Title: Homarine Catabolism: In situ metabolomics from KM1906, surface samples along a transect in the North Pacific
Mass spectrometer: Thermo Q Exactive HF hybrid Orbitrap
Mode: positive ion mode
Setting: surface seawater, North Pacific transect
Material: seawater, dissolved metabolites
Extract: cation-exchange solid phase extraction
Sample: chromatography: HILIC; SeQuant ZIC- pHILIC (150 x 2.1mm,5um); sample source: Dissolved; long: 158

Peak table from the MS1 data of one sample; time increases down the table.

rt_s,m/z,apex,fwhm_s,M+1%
749,96.053,2.0e4,11,-
749,392.117,1.9e4,14,-
749,202.144,1.6e4,13,-
750,434.137,6.2e4,19,-
750,543.162,6.1e4,14,-
750,515.163,4.7e4,12,-
750,730.299,4.1e4,11,-
750,455.124,2.5e4,19,-
750,460.125,2.3e4,20,-
750,140.037,2.2e4,119,-
750,537.145,2.1e4,15,-
750,102.046,1.9e4,11,-
750,159.065,1.6e4,15,-
750,369.135,1.6e4,34,-
750,288.290,1.4e4,14,-
751,400.222,5.9e4,14,-
751,374.195,5.2e4,13,-
751,311.057,4.6e4,11,-
751,726.348,4.6e4,13,-
751,375.139,4.1e4,15,-
751,398.124,3.4e4,18,-
751,224.014,3.1e4,15,-
751,520.176,2.8e4,11,-
751,260.055,2.7e4,15,-
751,208.049,2.2e4,12,-
751,226.047,2.1e4,18,-
751,98.061,2.1e4,120,-
751,435.105,2.0e4,18,-
751,370.184,2.0e4,13,-
751,570.147,2.0e4,8,-
751,176.067,1.7e4,12,-
751,499.185,1.7e4,8,-
751,358.201,1.7e4,34,-
751,473.897,1.6e4,6,-
751,242.025,1.5e4,16,-
752,243.059,5.0e4,14,-
752,337.153,4.3e4,16,-
752,77.039,3.6e4,13,-
752,265.041,3.1e4,15,-
752,89.042,2.8e4,17,-
752,477.105,2.3e4,20,-
752,304.248,2.3e4,113,-
752,125.096,2.2e4,37,-
752,250.128,1.8e4,9,-
752,110.060,1.8e4,77,-
752,361.028,1.6e4,8,-
752,212.165,1.5e4,62,-
753,544.214,5.3e4,10,-
753,264.007,2.9e4,17,-
753,202.033,2.8e4,15,-
753,162.998,2.0e4,13,-
753,170.154,1.8e4,97,-
753,227.081,1.6e4,10,-
754,228.998,5.8e4,16,-
754,333.039,3.0e4,11,-
754,593.133,2.5e4,11,-
754,261.143,1.7e4,16,-
754,383.010,1.6e4,7,-
754,183.102,1.5e4,47,-
754,77.039,3.1e4,45,-
754,140.082,2.9e4,16,-
754,181.011,2.3e4,10,-
754,92.071,2.2e4,44,-
754,548.165,1.9e4,9,-
754,146.092,1.8e4,25,-
754,329.280,1.5e4,19,-
754,89.060,1.5e4,25,-
755,188.128,1.6e4,27,-
755,459.095,1.4e4,8,-
757,236.039,2.5e4,7,-
757,232.968,2.3e4,12,-
757,288.290,1.5e4,8,-
758,172.024,4.1e4,11,-
758,258.021,2.7e4,19,-
758,278.969,2.6e4,7,-
758,470.938,1.5e4,6,-
758,182.027,1.5e4,16,-
759,238.976,7.7e4,13,-
759,190.057,4.1e4,13,-
759,293.031,2.7e4,12,-
759,215.988,2.3e4,13,-
759,273.986,2.2e4,11,-
759,280.003,1.9e4,10,-
759,572.912,1.6e4,7,-
761,252.004,1.4e4,9,-
762,157.122,1.6e4,53,-
762,72.045,1.5e4,9,-
763,249.185,1.6e4,14,-
763,140.107,1.6e4,19,-
764,212.056,2.9e4,18,-
764,416.847,2.7e4,48,-
764,278.995,1.7e4,53,-
765,294.877,1.6e4,40,-
765,139.050,1.4e4,51,-
766,121.076,1.6e4,67,-
766,354.939,1.5e4,12,-
767,185.117,1.5e4,40,-
767,212.212,1.5e4,10,-
767,181.011,1.4e4,30,-
768,300.885,7.6e4,69,-
768,272.143,1.7e4,38,-
768,212.936,1.6e4,11,-
768,369.135,1.5e4,12,-
770,140.959,6.8e4,17,-
770,186.953,1.6e4,33,-
770,381.298,1.5e4,44,-
770,127.112,1.5e4,23,-
771,122.007,3.1e4,74,-
771,338.870,3.1e4,66,-
771,280.900,2.9e4,49,-
772,478.866,7.5e4,72,-
772,268.893,3.8e4,69,-
772,279.903,3.2e4,54,-
772,130.061,2.0e4,26,-
772,574.853,1.9e4,21,-
772,209.154,1.5e4,13,-
773,240.918,5.7e4,67,-
773,378.863,4.3e4,67,-
773,315.921,3.6e4,62,-
773,322.867,2.0e4,58,-
773,316.955,2.0e4,16,-
773,358.877,2.0e4,18,-
773,143.011,1.8e4,62,-
773,314.887,1.8e4,42,-
773,174.113,1.7e4,9,-
773,375.887,1.7e4,55,-
773,124.041,1.7e4,21,-
774,402.884,3.9e4,65,-
774,120.973,2.3e4,89,-
775,438.829,2.1e4,57,-
775,318.896,1.9e4,24,-
776,274.910,2.3e4,63,-
776,477.869,2.0e4,62,-
776,129.957,1.9e4,76,-
777,600.850,1.8e4,72,-
777,156.991,1.7e4,70,-
777,230.175,1.5e4,62,-
778,275.928,4.1e4,67,-
778,75.094,1.8e4,83,-
778,480.862,1.7e4,58,-
779,140.959,6.8e4,62,-
779,296.918,2.0e4,67,-
779,284.295,1.7e4,35,-
779,212.033,1.7e4,26,-
780,300.977,1.7e4,54,-
781,109.065,1.8e4,6,-
781,380.859,1.7e4,61,-
781,323.910,1.5e4,34,-
783,342.107,1.6e4,10,-
784,203.956,6.1e4,82,-
784,357.099,1.7e4,49,-
784,416.374,1.7e4,13,-
784,115.051,1.5e4,25,-
784,299.943,1.6e4,29,-
784,364.867,1.4e4,8,-
784,421.873,1.4e4,8,-
786,274.894,2.9e4,65,-
786,106.972,1.9e4,96,-
786,420.332,1.8e4,39,-
786,660.817,1.7e4,13,-
786,178.993,1.4e4,10,-
787,360.181,1.5e4,37,-
788,522.873,1.7e4,21,-
788,458.913,1.5e4,10,-
789,360.852,1.9e4,39,-
791,396.395,1.8e4,81,-
792,191.988,2.3e4,9,-
792,556.843,2.3e4,61,-
792,107.061,1.8e4,8,-
792,86.097,1.7e4,47,-
792,166.065,1.6e4,44,-
792,124.041,1.6e4,6,-
792,423.869,1.5e4,10,-
793,137.057,1.6e4,16,-
794,102.067,1.7e4,83,-
794,130.061,1.7e4,25,-
795,93.045,2.2e4,21,-
795,202.933,2.0e4,68,-
795,259.170,1.6e4,18,-
795,288.290,1.5e4,24,-
795,184.920,1.5e4,25,-
796,395.920,3.9e4,91,-
796,404.859,1.8e4,69,-
796,97.051,1.6e4,19,-
796,362.929,1.5e4,10,-
796,92.071,1.5e4,44,-
797,452.881,2.0e4,66,-
797,116.082,1.6e4,70,-
798,620.781,1.7e4,27,-
798,179.064,1.5e4,29,-
798,158.118,1.5e4,23,-
800,96.958,6.5e4,98,-
800,139.988,1.5e4,39,-
800,186.944,2.4e4,93,-
800,260.981,1.4e4,10,-
801,78.956,3.7e4,73,-
801,447.347,1.6e4,9,-
802,76.076,2.2e4,43,-
802,249.185,1.7e4,32,-
802,227.274,1.6e4,12,-
